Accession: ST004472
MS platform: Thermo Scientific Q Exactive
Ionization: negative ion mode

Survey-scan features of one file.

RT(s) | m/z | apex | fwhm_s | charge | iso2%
534 | 276.061 | 6.9e5 | 8 | - | -
534 | 445.199 | 5.3e5 | 7 | 1 | -
534 | 148.048 | 3.0e5 | 6 | - | -
534 | 364.123 | 1.7e5 | 11 | 1 | -
534 | 217.119 | 1.2e5 | 14 | - | -
534 | 303.081 | 8.5e5 | 9 | 1 | -
534 | 322.077 | 7.4e5 | 12 | - | -
534 | 459.195 | 1.6e5 | 5 | 1 | -
534 | 71.013 | 1.3e5 | 2 | - | -
534 | 72.009 | 1.3e5 | 5 | - | -
534 | 444.203 | 1.3e5 | 6 | - | -
534 | 119.035 | 3.2e5 | 4 | - | -
534 | 278.059 | 2.0e5 | 9 | - | -
535 | 164.140 | 9.3e5 | 3 | 1 | -
535 | 244.099 | 1.5e5 | 12 | - | -
535 | 257.080 | 2.7e5 | 10 | - | -
535 | 88.040 | 7.7e5 | 3 | 1 | -
536 | 303.029 | 6.1e5 | 11 | - | -
536 | 101.061 | 4.0e5 | 3 | - | -
536 | 281.249 | 1.8e5 | 10 | - | -
536 | 203.174 | 1.6e5 | 14 | - | -
536 | 217.999 | 8.4e5 | 9 | - | -
536 | 131.090 | 3.3e5 | 2 | - | -
536 | 129.092 | 2.0e5 | 310 | - | -
537 | 106.041 | 1.5e5 | 3 | - | -
537 | 368.161 | 1.4e5 | 19 | - | -
537 | 400.054 | 1.3e5 | 13 | - | -
538 | 130.134 | 1.5e5 | 3 | - | -
538 | 116.050 | 5.0e5 | 26 | - | -
538 | 285.085 | 2.1e5 | 26 | - | -
538 | 239.059 | 1.8e5 | 25 | - | -
539 | 142.066 | 1.7e5 | 21 | - | -
539 | 73.029 | 6.3e5 | 33 | - | -
540 | 246.074 | 9.9e5 | 26 | 1 | -
540 | 181.073 | 1.4e5 | 9 | - | -
540 | 96.960 | 1.5e5 | 1 | - | -
540 | 224.027 | 1.3e5 | 27 | - | -
540 | 101.061 | 4.3e5 | 6 | - | -
540 | 130.134 | 3.9e5 | 3 | - | -
540 | 130.039 | 3.8e5 | 2 | - | -
